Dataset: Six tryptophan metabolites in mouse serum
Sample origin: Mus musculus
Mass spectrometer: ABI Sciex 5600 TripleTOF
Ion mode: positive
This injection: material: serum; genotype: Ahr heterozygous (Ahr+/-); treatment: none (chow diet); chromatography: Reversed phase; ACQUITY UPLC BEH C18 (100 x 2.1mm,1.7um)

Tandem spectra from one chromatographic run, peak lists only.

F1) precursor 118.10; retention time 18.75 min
55.931 8
58.065 100
59.074 24
59.931 8
61.927 8
71.929 5
72.937 29
76.931 39
89.932 3
100.952 4

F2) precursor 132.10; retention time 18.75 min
62.928 100
63.930 4
72.933 9
89.937 5
103.954 33

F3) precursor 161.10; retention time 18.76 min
57.933 21
77.037 24
105.066 28
114.949 29
133.061 100
146.084 44
161.096 46

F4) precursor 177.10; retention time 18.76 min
57.935 18
59.928 11
65.037 13
77.043 6
94.897 32
94.904 16
98.965 6
121.031 21
131.086 4
135.927 100
149.022 43
159.117 4

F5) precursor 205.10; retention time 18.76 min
75.945 90
91.056 49
123.077 100
147.117 94
149.024 63

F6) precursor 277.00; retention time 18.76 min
235.165 100

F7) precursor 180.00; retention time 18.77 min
180.111 100
180.170 100

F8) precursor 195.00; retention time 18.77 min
65.038 19
69.071 3
77.036 67
89.059 4
93.030 11
95.048 78
121.027 100
123.077 17
136.045 17
139.038 17
149.059 46
149.072 7
163.074 12
167.071 90

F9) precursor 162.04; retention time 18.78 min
70.066 12
72.046 12
73.028 100
78.046 6
88.080 9
98.963 5
116.069 78
132.085 6
143.960 9
144.061 6
145.082 12
146.096 13
146.112 9
147.104 6

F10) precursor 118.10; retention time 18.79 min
55.935 5
56.051 6
58.065 100
59.074 23
59.930 15
71.928 6
72.042 4
72.938 19
76.929 23
89.932 8

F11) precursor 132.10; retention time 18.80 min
55.934 4
61.925 3
61.932 3
62.929 100
69.068 3
90.902 13
103.954 38

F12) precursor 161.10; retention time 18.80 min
55.937 14
84.957 13
91.052 74
93.069 37
105.066 49
115.056 72
117.072 31
133.066 100
161.103 25
